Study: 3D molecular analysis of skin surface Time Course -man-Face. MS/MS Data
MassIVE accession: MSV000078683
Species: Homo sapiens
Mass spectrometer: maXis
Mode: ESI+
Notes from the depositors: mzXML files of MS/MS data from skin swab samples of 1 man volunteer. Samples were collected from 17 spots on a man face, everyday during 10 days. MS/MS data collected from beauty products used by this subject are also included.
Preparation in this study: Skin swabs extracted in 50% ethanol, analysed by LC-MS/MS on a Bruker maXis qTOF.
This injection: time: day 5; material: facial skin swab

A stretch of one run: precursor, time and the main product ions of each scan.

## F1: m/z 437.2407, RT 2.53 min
136.0732 ... 32
141.0515 ... 33
144.0694 ... 37
168.9670 ... 24
196.9469 ... 35
209.0655 ... 22
239.1504 ... 36
241.0610 ... 31
242.0740 ... 19
251.1596 ... 37
252.0783 ... 27
262.1626 ... 27
307.1543 ... 34
309.1562 ... 34
319.1035 ... 51
321.1333 ... 23
325.0147 ... 23
327.1639 ... 29
335.1099 ... 40
340.6854 ... 28
371.7318 ... 27
376.0960 ... 30
395.1122 ... 19
401.1006 ... 25
403.3438 ... 22
407.1862 ... 30
408.2834 ... 27
417.0446 ... 10
418.7254 ... 36
429.2612 ... 10
434.2121 ... 33
435.2113 ... 28
435.2674 ... 28
437.2372 ... 100

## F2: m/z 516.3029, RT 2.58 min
110.0707 ... 66
178.0659 ... 55
213.0409 ... 69
228.9323 ... 65
235.0954 ... 94
249.8960 ... 66
263.1234 ... 31
269.1332 ... 79
293.0804 ... 79
293.1792 ... 90
342.0602 ... 39
357.1307 ... 53
399.2407 ... 81
437.2434 ... 45
449.2987 ... 8
451.7066 ... 74
478.1479 ... 45
486.7335 ... 45
487.8802 ... 27
499.2881 ... 44
499.3193 ... 45
509.2412 ... 87
509.3805 ... 92
513.2328 ... 50
513.2689 ... 71
513.5575 ... 53
513.5891 ... 19
514.2072 ... 31
514.2568 ... 71
514.2885 ... 66
514.6089 ... 100

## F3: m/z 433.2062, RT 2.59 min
110.0771 ... 5
115.0497 ... 5
158.1230 ... 5
167.0630 ... 5
181.0343 ... 5
201.1220 ... 5
211.9821 ... 5
215.1641 ... 6
224.1217 ... 5
229.0710 ... 5
229.1152 ... 5
231.1663 ... 5
248.0891 ... 5
255.0795 ... 6
263.1420 ... 6
272.1720 ... 5
280.0994 ... 6
303.1490 ... 5
304.1790 ... 5
305.0648 ... 5
313.1020 ... 5
337.1202 ... 8
371.2213 ... 5
375.2086 ... 8
382.2540 ... 5
386.0495 ... 7
389.7067 ... 6
391.1775 ... 5
399.6746 ... 5
408.1183 ... 5
416.2481 ... 5
418.8754 ... 5
430.2290 ... 6
430.2800 ... 5
431.4492 ... 6
433.2046 ... 100

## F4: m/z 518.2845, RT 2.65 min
144.0814 ... 53
185.9410 ... 46
209.0992 ... 36
226.1167 ... 34
241.0779 ... 33
265.0969 ... 36
281.0230 ... 39
302.1208 ... 33
303.1630 ... 58
303.2289 ... 37
305.1624 ... 51
314.1102 ... 36
316.1382 ... 36
333.1163 ... 38
345.1117 ... 40
353.1068 ... 31
355.1331 ... 41
432.0739 ... 32
440.3125 ... 38
461.2578 ... 51
461.7495 ... 41
489.4869 ... 45
489.9846 ... 38
498.4887 ... 41
499.2784 ... 54
506.9361 ... 46
509.9968 ... 35
512.2781 ... 64
512.6238 ... 53
513.2381 ... 45
515.2911 ... 37
515.9548 ... 40
516.3105 ... 36
518.2864 ... 100

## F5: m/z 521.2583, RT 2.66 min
120.0841 ... 14
126.0093 ... 17
133.0809 ... 14
138.8171 ... 14
149.0617 ... 13
182.0480 ... 13
185.9030 ... 17
201.0910 ... 13
202.0659 ... 17
213.1225 ... 20
229.1494 ... 15
237.0099 ... 15
265.1344 ... 17
267.1585 ... 17
281.1298 ... 14
300.1693 ... 13
310.1540 ... 14
339.1489 ... 16
349.1015 ... 12
358.1888 ... 13
414.2772 ... 17
458.2917 ... 14
465.1514 ... 17
475.2675 ... 16
480.4797 ... 24
489.4697 ... 19
501.7779 ... 14
512.6190 ... 17
514.6773 ... 17
518.2822 ... 19
518.3157 ... 21
518.5869 ... 21
518.6301 ... 17
518.9456 ... 14
519.2816 ... 17
521.2566 ... 100

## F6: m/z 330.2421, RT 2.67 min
89.0515 ... 20
100.0809 ... 28
111.0776 ... 30
130.0856 ... 28
149.0982 ... 25
160.1265 ... 25
162.0641 ... 20
171.1481 ... 49
173.1212 ... 33
183.1453 ... 20
186.1609 ... 24
199.1472 ... 100
200.1432 ... 22
201.1249 ... 45
209.1115 ... 27
213.1652 ... 25
223.0653 ... 28
231.1728 ... 23
235.0499 ... 30
237.0957 ... 22
243.1311 ... 25
269.1630 ... 27
271.1519 ... 22
272.0769 ... 25
275.1089 ... 28
278.0946 ... 33
282.1251 ... 24
283.1624 ... 27
287.0674 ... 24
296.1245 ... 22
298.1177 ... 25
309.9266 ... 27
312.1276 ... 36
312.2258 ... 22
313.1197 ... 27
330.2428 ... 25

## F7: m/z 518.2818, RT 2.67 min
86.8676 ... 34
95.0622 ... 42
186.1391 ... 47
238.0897 ... 55
239.1565 ... 46
259.1293 ... 41
271.1126 ... 46
281.1385 ... 49
301.1840 ... 45
306.1400 ... 52
307.1089 ... 40
325.1546 ... 37
337.1057 ... 56
343.2212 ... 34
359.6744 ... 48
418.6800 ... 43
419.3971 ... 54
421.0168 ... 43
422.1651 ... 45
434.2568 ... 53
453.1126 ... 47
457.1633 ... 58
468.6607 ... 82
476.2138 ... 40
480.4710 ... 40
496.9434 ... 46
499.2808 ... 48
500.2810 ... 35
506.6850 ... 49
512.2825 ... 62
512.6159 ... 40
513.7566 ... 53
515.0311 ... 100
515.2554 ... 57
515.4497 ... 41
516.5664 ... 42

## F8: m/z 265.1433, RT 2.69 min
76.0627 ... 68
111.0774 ... 76
115.0517 ... 71
131.0520 ... 98
147.0805 ... 47
184.8946 ... 25
185.1301 ... 54
189.0475 ... 49
195.0800 ... 63
207.1042 ... 95
211.1077 ... 53
213.1106 ... 58
223.1512 ... 31
223.8803 ... 54
225.1447 ... 83
227.0630 ... 22
232.0476 ... 31
237.1107 ... 100
241.0282 ... 66
241.0498 ... 85
248.1090 ... 86
249.1163 ... 71
249.1446 ... 51
255.1556 ... 85
259.1290 ... 69
263.1235 ... 76
265.1454 ... 81

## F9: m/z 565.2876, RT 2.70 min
120.0840 ... 17
129.1044 ... 19
154.0870 ... 20
180.9859 ... 18
207.0471 ... 22
237.0464 ... 18
239.1254 ... 17
241.0683 ... 21
250.1100 ... 17
271.1024 ... 17
281.1227 ... 27
295.9461 ... 15
307.1504 ... 26
308.1628 ... 20
338.1622 ... 16
342.1670 ... 16
345.1334 ... 16
350.2138 ... 22
360.1422 ... 20
385.1777 ... 15
392.9308 ... 17
427.3411 ... 24
465.7219 ... 19
474.0831 ... 20
499.8042 ... 22
501.5187 ... 18
503.7721 ... 20
504.1251 ... 19
518.1593 ... 26
538.2944 ... 30
547.3118 ... 18
561.9133 ... 18
562.2955 ... 16
563.2852 ... 23
563.7217 ... 19
565.2856 ... 100

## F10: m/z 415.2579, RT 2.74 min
103.0211 ... 34
116.0744 ... 32
133.0882 ... 100
158.1229 ... 62
160.0760 ... 36
167.0681 ... 33
171.1444 ... 42
177.1219 ... 58
178.1085 ... 44
181.0492 ... 44
201.1219 ... 32
203.0629 ... 34
222.1357 ... 38
223.1632 ... 44
227.1711 ... 35
239.1224 ... 32
241.0632 ... 84
261.1000 ... 32
265.1549 ... 26
269.0746 ... 49
284.2147 ... 31
290.0728 ... 45
293.3054 ... 28
300.1691 ... 42
303.1696 ... 32
313.0385 ... 36
326.2498 ... 31
341.1959 ... 39
356.0972 ... 36
390.1742 ... 50
399.6784 ... 36
409.7924 ... 42
413.1433 ... 29
413.1824 ... 42
413.6998 ... 27
415.2562 ... 54

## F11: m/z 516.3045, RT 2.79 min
98.0563 ... 30
110.1484 ... 32
174.0757 ... 31
204.1251 ... 25
253.1031 ... 26
271.1093 ... 30
273.0100 ... 32
288.0157 ... 32
295.1150 ... 26
301.1450 ... 28
302.1657 ... 27
305.1483 ... 27
327.0990 ... 27
334.8912 ... 29
342.0349 ... 27
382.2035 ... 37
393.2430 ... 34
407.7164 ... 30
417.1176 ... 27
426.6506 ... 38
429.2527 ... 31
440.2371 ... 26
452.1683 ... 24
457.1803 ... 28
458.1553 ... 28
490.1165 ... 29
492.3000 ... 38
498.2441 ... 27
499.2794 ... 100
500.2842 ... 56
513.1823 ... 30
513.2875 ... 29
513.7475 ... 26
513.9460 ... 36
514.2800 ... 27
516.3000 ... 42

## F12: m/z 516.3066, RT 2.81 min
112.0908 ... 30
121.0872 ... 23
181.0476 ... 28
217.0944 ... 30
267.1551 ... 28
269.1497 ... 34
283.1721 ... 34
289.1989 ... 25
296.1585 ... 25
298.1724 ... 23
298.2411 ... 25
301.1112 ... 27
301.1422 ... 23
305.1555 ... 26
313.1969 ... 31
371.2173 ... 26
373.1025 ... 30
378.1247 ... 23
387.1960 ... 29
388.1325 ... 29
398.4538 ... 24
413.2768 ... 25
427.2137 ... 37
440.1533 ... 26
463.5384 ... 33
478.7880 ... 33
499.2760 ... 100
500.2779 ... 66
500.3429 ... 29
507.9173 ... 28
513.2589 ... 27
513.3322 ... 30
513.4990 ... 31
514.7807 ... 35

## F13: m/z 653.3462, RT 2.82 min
112.0171 ... 14
154.0797 ... 12
194.0359 ... 12
230.1113 ... 11
231.0603 ... 15
280.1626 ... 12
341.1628 ... 12
365.2632 ... 12
366.2223 ... 12
381.2000 ... 17
383.2116 ... 13
383.2506 ... 16
453.1927 ... 11
476.2524 ... 14
490.0148 ... 15
494.2048 ... 11
511.0935 ... 15
520.1502 ... 12
521.1539 ... 13
537.2514 ... 14
567.5702 ... 15
570.3141 ... 19
604.2662 ... 20
605.1374 ... 15
627.1157 ... 13
639.0238 ... 15
641.0530 ... 15
642.8431 ... 11
645.8593 ... 11
648.7709 ... 13
649.3337 ... 18
649.5164 ... 19
650.3560 ... 14
653.3389 ... 100

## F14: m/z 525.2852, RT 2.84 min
133.0831 ... 13
137.0709 ... 13
142.0221 ... 9
181.0449 ... 11
181.0851 ... 11
181.1574 ... 9
220.0685 ... 12
221.0809 ... 11
267.1537 ... 16
275.1318 ... 11
283.1541 ... 14
286.1440 ... 10
292.1341 ... 10
302.0479 ... 9
303.1558 ... 11
307.1052 ... 10
314.1064 ... 11
314.1381 ... 15
323.9174 ... 10
331.1500 ... 12
344.1765 ... 12
348.1981 ... 11
378.2138 ... 13
405.0280 ... 11
406.1503 ... 15
432.1604 ... 11
492.0525 ... 15
515.2911 ... 14
519.7056 ... 20
520.4500 ... 14
522.2594 ... 17
522.2775 ... 12
523.2369 ... 15
523.2830 ... 10
523.7698 ... 12
525.2866 ... 100

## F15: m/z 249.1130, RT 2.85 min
120.0889 ... 18
127.0573 ... 17
128.0618 ... 15
129.0683 ... 19
133.1038 ... 15
141.0750 ... 23
143.0653 ... 16
145.0624 ... 12
145.0840 ... 14
157.0636 ... 5
163.0333 ... 5
173.0635 ... 12
183.0510 ... 16
184.0406 ... 10
187.0743 ... 12
191.8547 ... 12
203.0695 ... 19
204.1222 ... 12
209.1230 ... 11
217.1509 ... 21
223.9966 ... 17
226.2213 ... 13
228.0750 ... 18
231.1015 ... 20
232.1448 ... 18
233.1921 ... 15
235.0742 ... 14
235.9233 ... 6
247.0945 ... 8
247.1852 ... 13
249.1153 ... 100

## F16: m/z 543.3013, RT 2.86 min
102.9686 ... 38
111.0431 ... 41
123.0398 ... 38
133.0855 ... 36
155.0695 ... 42
167.0758 ... 37
181.0504 ... 43
205.1015 ... 48
230.1537 ... 37
248.9155 ... 42
259.1484 ... 37
273.1250 ... 38
305.1636 ... 39
320.9227 ... 43
337.1311 ... 37
347.6896 ... 51
349.1831 ... 39
350.1992 ... 39
374.1530 ... 39
379.2364 ... 37
411.3129 ... 37
434.1861 ... 37
439.2729 ... 50
447.6553 ... 37
494.6782 ... 53
498.4795 ... 37
500.1695 ... 37
519.0117 ... 39
532.3085 ... 37
535.7568 ... 48
540.2868 ... 40
540.9625 ... 63
541.2426 ... 36
541.6848 ... 38
541.7589 ... 42
543.2948 ... 100

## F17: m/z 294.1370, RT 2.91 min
98.0779 ... 64
145.1031 ... 55
151.0804 ... 59
159.1130 ... 49
162.0157 ... 59
169.0392 ... 78
171.1027 ... 42
178.9834 ... 81
181.0851 ... 39
183.1370 ... 74
186.0846 ... 70
192.0807 ... 73
193.1359 ... 68
193.8806 ... 62
199.0751 ... 28
200.9469 ... 49
207.0986 ... 43
211.0701 ... 49
211.1742 ... 57
215.0851 ... 55
219.1202 ... 27
220.0935 ... 39
231.0270 ... 50
231.0814 ... 55
244.0938 ... 100
244.9715 ... 49
250.1478 ... 55
251.2381 ... 46
254.0917 ... 45
255.2150 ... 55
261.1739 ... 62
277.1690 ... 47
292.1294 ... 69
294.1379 ... 61

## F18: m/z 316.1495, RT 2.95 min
75.9725 ... 17
95.0913 ... 23
107.0454 ... 16
116.0702 ... 15
149.0180 ... 15
152.0385 ... 15
152.0606 ... 21
159.0629 ... 17
160.0812 ... 19
173.0400 ... 17
191.0204 ... 26
197.0194 ... 19
226.0028 ... 21
239.1472 ... 16
243.1465 ... 13
247.1571 ... 28
257.2424 ... 17
260.0881 ... 35
262.1303 ... 24
263.1689 ... 14
279.1376 ... 14
281.1464 ... 17
283.1690 ... 22
285.1720 ... 23
289.7646 ... 13
292.0934 ... 18
297.1425 ... 16
299.0565 ... 19
301.0630 ... 13
301.1493 ... 17
303.1247 ... 18
311.2156 ... 25
314.1418 ... 17
314.2159 ... 15
316.1485 ... 100

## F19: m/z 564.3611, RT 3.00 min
145.0863 ... 16
151.0388 ... 21
177.1096 ... 19
223.1037 ... 20
239.1224 ... 16
247.1444 ... 16
249.1069 ... 26
265.1516 ... 16
267.1258 ... 21
267.1599 ... 43
307.1365 ... 15
311.1784 ... 16
315.1195 ... 19
345.1556 ... 17
376.2075 ... 22
397.2231 ... 16
406.1061 ... 18
426.5023 ... 25
431.2092 ... 26
456.2593 ... 24
458.2359 ... 16
511.2824 ... 23
518.7576 ... 25
520.4861 ... 24
525.7392 ... 22
528.5358 ... 24
532.1429 ... 18
545.2944 ... 17
547.3309 ... 85
548.2076 ... 18
548.3391 ... 30
549.3453 ... 20
561.2814 ... 19
562.0455 ... 18
562.2977 ... 16
564.3604 ... 100

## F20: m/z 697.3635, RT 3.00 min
234.9215 ... 10
253.1155 ... 8
257.0827 ... 6
262.0399 ... 7
287.1616 ... 7
295.7031 ... 6
300.8073 ... 7
327.0807 ... 9
351.1755 ... 9
367.1675 ... 9
368.2055 ... 8
372.2227 ... 9
377.1384 ... 7
380.2019 ... 7
405.4927 ... 8
411.1714 ... 7
426.1900 ... 6
505.1266 ... 8
507.1102 ... 7
524.4668 ... 8
530.2209 ... 8
533.9626 ... 6
595.3170 ... 11
603.4348 ... 6
609.3037 ... 7
611.3516 ... 10
615.9762 ... 8
622.8962 ... 9
634.3683 ... 9
641.6578 ... 9
646.6789 ... 8
653.1583 ... 12
688.8417 ... 8
690.6136 ... 7
695.1768 ... 6
697.3605 ... 100

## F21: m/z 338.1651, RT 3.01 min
118.0404 ... 14
119.0872 ... 16
120.0779 ... 36
132.0999 ... 12
157.0860 ... 24
163.1146 ... 17
166.0816 ... 13
177.1032 ... 12
181.0396 ... 12
205.8403 ... 14
211.0846 ... 12
235.1168 ... 16
241.0697 ... 16
250.1069 ... 13
269.1660 ... 18
270.0483 ... 19
282.2251 ... 12
283.2324 ... 14
284.1677 ... 16
287.1514 ... 16
293.0532 ... 17
300.1690 ... 14
303.1488 ... 11
305.0924 ... 16
311.1046 ... 15
321.1079 ... 12
321.1685 ... 11
335.1569 ... 23
335.6562 ... 23
336.2581 ... 17
338.1613 ... 100

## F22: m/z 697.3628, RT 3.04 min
129.1088 ... 6
168.0753 ... 4
198.0821 ... 5
230.1051 ... 6
247.1535 ... 4
248.1652 ... 5
255.1649 ... 5
297.1351 ... 4
313.1297 ... 6
322.9971 ... 5
356.2321 ... 5
380.2249 ... 4
383.6711 ... 4
393.2107 ... 7
415.4682 ... 4
428.8686 ... 4
435.2270 ... 6
443.1644 ... 5
483.2661 ... 4
501.3089 ... 9
539.3149 ... 7
543.1071 ... 4
569.2684 ... 5
577.2454 ... 5
582.7576 ... 5
583.5458 ... 6
589.2135 ... 5
623.9740 ... 5
646.8706 ... 6
648.6689 ... 6
649.0745 ... 7
658.5809 ... 5
659.6386 ... 6
693.3872 ... 5
695.2654 ... 5
697.3588 ... 100

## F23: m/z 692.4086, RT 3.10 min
129.0591 ... 13
171.0844 ... 14
171.1078 ... 14
201.0117 ... 20
217.1213 ... 13
226.0594 ... 15
243.1276 ... 15
245.0461 ... 14
265.1450 ... 13
279.1705 ... 15
306.1326 ... 14
306.1639 ... 14
343.1432 ... 15
346.1878 ... 13
359.2663 ... 21
368.2206 ... 13
369.2213 ... 14
401.1158 ... 13
407.1935 ... 13
421.1591 ... 15
476.1523 ... 17
538.0125 ... 14
546.5636 ... 13
574.9240 ... 15
590.2142 ... 13
648.3143 ... 16
655.8417 ... 17
666.5063 ... 18
675.3740 ... 54
676.2633 ... 16
676.3306 ... 18
676.4393 ... 14
684.6844 ... 21
690.2958 ... 19
690.3556 ... 14
692.4009 ... 100

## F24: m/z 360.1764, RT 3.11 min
95.0155 ... 2
99.0468 ... 2
137.0618 ... 4
140.0814 ... 3
145.0503 ... 3
154.9430 ... 2
158.0603 ... 2
159.0637 ... 3
170.0784 ... 2
186.1090 ... 2
194.0719 ... 2
199.1816 ... 4
205.8717 ... 2
208.0995 ... 3
225.1238 ... 2
227.1794 ... 5
230.1191 ... 6
250.1528 ... 4
251.1565 ... 3
253.1330 ... 3
266.1864 ... 2
282.0880 ... 3
283.1721 ... 3
296.1447 ... 3
329.1139 ... 3
339.6901 ... 3
350.1579 ... 2
357.6612 ... 2
357.7130 ... 6
360.1759 ... 100

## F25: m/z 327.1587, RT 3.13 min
100.9328 ... 40
103.0533 ... 49
109.0687 ... 36
124.9279 ... 46
131.0474 ... 45
137.0629 ... 48
147.0562 ... 55
153.0881 ... 39
154.0693 ... 45
163.0789 ... 36
176.1218 ... 45
185.0922 ... 32
185.1112 ... 33
197.1142 ... 40
202.0883 ... 32
211.0772 ... 36
224.8462 ... 41
225.0928 ... 45
226.0924 ... 32
229.2124 ... 38
237.0923 ... 35
246.1035 ... 39
255.0634 ... 53
265.2456 ... 36
267.1582 ... 34
282.1013 ... 52
283.0682 ... 34
285.2814 ... 40
291.0939 ... 36
301.1422 ... 33
307.1573 ... 40
309.2048 ... 39
311.1310 ... 36
312.1516 ... 36
325.1646 ... 100
325.2008 ... 39

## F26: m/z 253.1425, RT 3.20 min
133.1014 ... 21
139.1173 ... 19
152.8813 ... 16
163.1476 ... 13
165.0879 ... 21
167.1400 ... 18
182.0693 ... 14
192.9837 ... 14
205.1242 ... 13
207.1359 ... 9
209.1113 ... 17
215.1960 ... 19
225.8381 ... 18
234.9454 ... 14
236.1372 ... 8
237.1261 ... 15
237.2241 ... 21
250.2516 ... 12
251.1172 ... 31
251.1604 ... 24
253.1424 ... 100

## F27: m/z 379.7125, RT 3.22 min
85.9868 ... 40
99.0442 ... 37
120.0803 ... 40
126.0986 ... 25
133.0808 ... 33
150.0662 ... 32
155.0968 ... 24
171.1027 ... 29
174.0464 ... 25
175.1039 ... 39
177.1165 ... 25
179.9113 ... 44
189.1133 ... 30
197.1003 ... 38
199.9157 ... 40
208.1082 ... 26
219.1466 ... 100
220.1586 ... 32
230.1159 ... 32
247.1445 ... 51
248.1386 ... 89
248.2502 ... 35
249.1322 ... 24
250.1479 ... 33
252.1338 ... 24
274.1353 ... 33
275.1120 ... 28
277.1725 ... 23
294.1787 ... 31
302.1413 ... 37
325.0790 ... 26
337.1932 ... 26
355.1890 ... 23
371.1937 ... 42
373.2372 ... 29
377.1859 ... 43

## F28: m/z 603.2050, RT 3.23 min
123.0509 ... 10
135.0047 ... 9
153.0858 ... 9
164.9219 ... 12
197.0893 ... 10
200.1241 ... 9
221.1373 ... 10
239.1165 ... 11
261.1259 ... 12
274.0996 ... 10
308.1562 ... 9
326.2501 ... 17
344.1140 ... 11
415.1666 ... 11
436.2208 ... 10
475.1807 ... 10
481.1339 ... 9
489.5572 ... 12
502.2505 ... 9
514.6818 ... 11
551.2601 ... 9
555.4034 ... 10
559.1527 ... 16
561.1641 ... 8
561.3197 ... 11
575.5215 ... 9
578.2847 ... 8
589.2388 ... 11
598.3468 ... 9
598.3906 ... 10
599.5694 ... 12
600.6664 ... 9
601.1954 ... 13
603.2036 ... 100

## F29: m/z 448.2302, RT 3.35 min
133.0850 ... 4
164.0693 ... 3
191.7914 ... 3
208.0910 ... 4
210.1143 ... 3
219.1165 ... 3
221.1314 ... 6
231.0968 ... 3
233.1132 ... 3
236.1496 ... 3
241.1273 ... 3
242.8084 ... 3
252.1224 ... 3
254.1427 ... 3
274.1359 ... 3
296.1484 ... 6
318.1695 ... 4
324.0931 ... 4
340.6743 ... 6
341.1667 ... 3
349.2241 ... 3
354.1397 ... 3
388.1172 ... 3
426.2355 ... 4
432.2558 ... 3
436.2441 ... 3
437.2365 ... 12
437.7390 ... 3
438.2401 ... 4
438.7559 ... 3
445.2219 ... 5
446.1954 ... 3
446.2314 ... 3
448.2283 ... 100

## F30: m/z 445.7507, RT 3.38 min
115.9395 ... 23
132.0474 ... 22
136.0801 ... 25
151.0707 ... 24
182.0507 ... 25
195.1438 ... 25
201.1192 ... 26
207.0415 ... 23
221.1343 ... 31
230.1145 ... 27
240.1239 ... 35
241.1303 ... 20
243.7894 ... 20
261.1162 ... 20
270.1433 ... 21
274.1303 ... 21
283.1757 ... 22
296.1512 ... 24
305.1518 ... 22
306.1643 ... 20
310.1893 ... 20
383.1028 ... 19
399.1178 ... 21
407.2396 ... 20
419.2339 ... 19
437.2369 ... 29
437.7276 ... 100
438.2391 ... 24
439.7570 ... 26
443.2028 ... 24
443.8609 ... 22

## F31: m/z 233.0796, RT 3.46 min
98.0917 ... 11
116.0036 ... 8
123.0772 ... 9
125.0302 ... 10
139.0797 ... 10
141.0938 ... 11
177.0819 ... 7
186.2067 ... 4
190.9651 ... 5
193.0860 ... 12
193.1164 ... 8
197.1256 ... 10
200.0253 ... 10
209.0911 ... 8
210.0967 ... 10
213.0786 ... 9
213.1134 ... 9
215.0938 ... 8
231.0360 ... 3
233.0781 ... 100

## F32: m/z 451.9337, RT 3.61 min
95.0582 ... 62
108.0732 ... 66
109.0666 ... 80
111.0418 ... 62
125.0970 ... 67
129.0976 ... 62
142.0861 ... 73
155.0694 ... 75
163.1069 ... 80
173.0875 ... 69
178.1217 ... 64
181.0851 ... 64
195.0324 ... 80
199.1313 ... 61
217.1101 ... 73
218.1491 ... 64
219.1350 ... 77
232.1294 ... 75
235.1229 ... 62
243.1215 ... 70
244.1218 ... 64
283.1821 ... 62
289.1582 ... 92
323.1637 ... 64
327.1986 ... 61
328.2116 ... 80
340.1452 ... 70
349.1568 ... 69
407.2459 ... 75
413.2484 ... 72
415.2576 ... 78
423.2080 ... 62
433.2180 ... 100
449.2188 ... 91
449.8896 ... 81
450.1978 ... 73

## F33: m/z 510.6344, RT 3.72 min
109.0271 ... 41
135.0719 ... 52
137.0522 ... 48
139.1080 ... 42
153.0512 ... 47
153.0822 ... 51
195.1270 ... 52
217.1098 ... 41
231.1178 ... 43
243.1526 ... 63
254.1457 ... 56
270.1465 ... 50
283.1653 ... 66
290.0864 ... 45
309.1944 ... 42
319.1352 ... 48
323.1476 ... 46
327.2428 ... 51
331.1898 ... 41
371.2296 ... 72
376.1419 ... 47
393.2309 ... 50
415.2432 ... 41
459.2866 ... 69
462.4807 ... 46
473.3165 ... 41
473.7366 ... 63
478.5355 ... 44
481.2498 ... 59
483.2667 ... 42
491.2228 ... 42
497.5599 ... 46
507.9311 ... 41
508.2610 ... 100
508.5977 ... 48
508.9181 ... 51

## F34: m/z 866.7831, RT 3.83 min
120.0753 ... 43
126.0919 ... 46
181.0825 ... 57
191.0726 ... 57
200.1832 ... 52
201.1192 ... 46
230.0632 ... 40
251.1279 ... 47
285.0880 ... 41
407.1941 ... 44
425.1309 ... 51
448.2788 ... 61
483.1838 ... 65
491.0202 ... 53
497.1873 ... 44
500.3610 ... 56
502.2682 ... 43
513.2739 ... 49
553.3039 ... 44
563.6703 ... 74
567.3430 ... 56
706.1140 ... 54
753.7658 ... 69
771.6901 ... 43
775.8700 ... 61
787.6953 ... 46
813.3160 ... 49
826.6636 ... 45
861.5063 ... 43
864.1780 ... 47
864.4823 ... 100
864.7983 ... 63
864.9036 ... 43
864.9680 ... 41
865.0090 ... 93
866.7797 ... 41

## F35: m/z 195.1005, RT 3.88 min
107.1009 ... 35
134.1022 ... 36
145.1823 ... 8
156.9790 ... 85
163.0358 ... 65
179.0314 ... 100
193.0143 ... 61
193.0474 ... 71
193.1359 ... 55

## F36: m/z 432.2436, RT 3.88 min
110.0478 ... 27
121.0718 ... 24
135.0766 ... 24
139.1127 ... 43
159.1206 ... 39
160.1340 ... 25
168.1064 ... 36
173.1188 ... 34
181.0473 ... 24
209.0768 ... 32
229.0107 ... 29
236.0975 ... 23
243.1123 ... 23
261.1483 ... 26
273.1217 ... 37
286.0800 ... 25
287.1542 ... 36
293.2050 ... 22
294.2231 ... 30
311.2336 ... 36
322.1145 ... 24
331.1210 ... 22
365.1681 ... 25
373.1872 ... 22
375.6789 ... 27
376.1613 ... 23
399.2409 ... 27
411.2522 ... 36
413.2323 ... 25
414.2315 ... 47
416.1870 ... 30
416.2520 ... 29
417.2759 ... 27
429.1535 ... 32
430.2166 ... 22
432.2395 ... 100

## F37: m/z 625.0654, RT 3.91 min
161.1277 ... 67
177.1031 ... 64
192.0779 ... 60
209.0748 ... 65
216.1049 ... 52
233.0491 ... 60
235.9812 ... 52
237.0862 ... 54
267.0964 ... 60
293.1689 ... 62
337.1820 ... 76
341.2031 ... 67
347.1700 ... 84
351.1008 ... 59
371.1980 ... 59
385.1698 ... 59
392.2131 ... 86
400.1996 ... 65
407.1414 ... 100
411.2399 ... 51
441.1558 ... 54
455.1860 ... 59
465.0950 ... 73
468.1561 ... 65
471.1840 ... 52
479.2365 ... 56
481.2610 ... 56
485.2724 ... 52
492.1581 ... 70
509.7398 ... 95
520.2998 ... 59
521.2172 ... 70
568.2862 ... 75
606.8176 ... 83
622.2582 ... 59
623.3517 ... 60

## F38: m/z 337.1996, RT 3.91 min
98.8778 ... 19
111.0040 ... 38
167.0988 ... 54
179.0632 ... 38
193.1579 ... 45
195.2353 ... 25
206.1974 ... 53
211.1221 ... 49
220.0669 ... 49
223.1691 ... 32
249.1508 ... 42
253.0648 ... 35
271.0827 ... 45
275.1976 ... 34
277.0563 ... 41
279.2304 ... 49
280.1591 ... 49
280.8524 ... 51
297.0564 ... 24
298.1035 ... 48
303.1105 ... 33
303.2110 ... 35
307.2271 ... 44
317.2002 ... 13
321.1720 ... 19
334.2173 ... 25
335.1276 ... 64
335.1838 ... 100
335.2279 ... 33
335.4082 ... 23

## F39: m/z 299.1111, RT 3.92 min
121.1003 ... 9
123.0840 ... 7
134.9401 ... 7
137.0942 ... 8
149.0543 ... 10
158.1079 ... 4
165.1263 ... 8
165.8996 ... 8
211.0615 ... 6
211.1309 ... 6
223.1514 ... 8
225.0791 ... 3
227.0392 ... 8
237.0986 ... 7
239.2456 ... 8
241.0653 ... 4
243.1681 ... 9
250.2203 ... 6
251.2003 ... 7
257.2516 ... 12
260.2260 ... 6
269.1758 ... 7
273.0822 ... 7
275.2571 ... 7
276.2190 ... 7
276.2686 ... 8
276.8578 ... 7
279.1575 ... 6
281.1863 ... 5
297.1434 ... 18
297.2281 ... 8
299.1139 ... 100

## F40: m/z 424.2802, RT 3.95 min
110.0729 ... 100
120.0513 ... 25
123.0817 ... 23
139.0422 ... 28
147.0588 ... 24
151.1171 ... 39
156.0798 ... 27
174.0966 ... 31
179.1566 ... 32
197.9087 ... 28
201.0881 ... 24
209.0567 ... 27
213.1078 ... 33
233.1647 ... 28
243.1588 ... 25
261.1354 ... 33
263.8990 ... 28
265.1225 ... 24
273.1874 ... 23
276.2057 ... 23
288.1473 ... 26
297.1835 ... 28
363.2272 ... 28
367.2057 ... 23
369.2604 ... 24
379.2596 ... 30
382.8767 ... 26
383.2155 ... 28
390.2489 ... 28
399.2886 ... 30
403.2435 ... 26
405.0801 ... 41
419.2419 ... 34
421.2460 ... 23
422.2425 ... 30
422.2711 ... 35
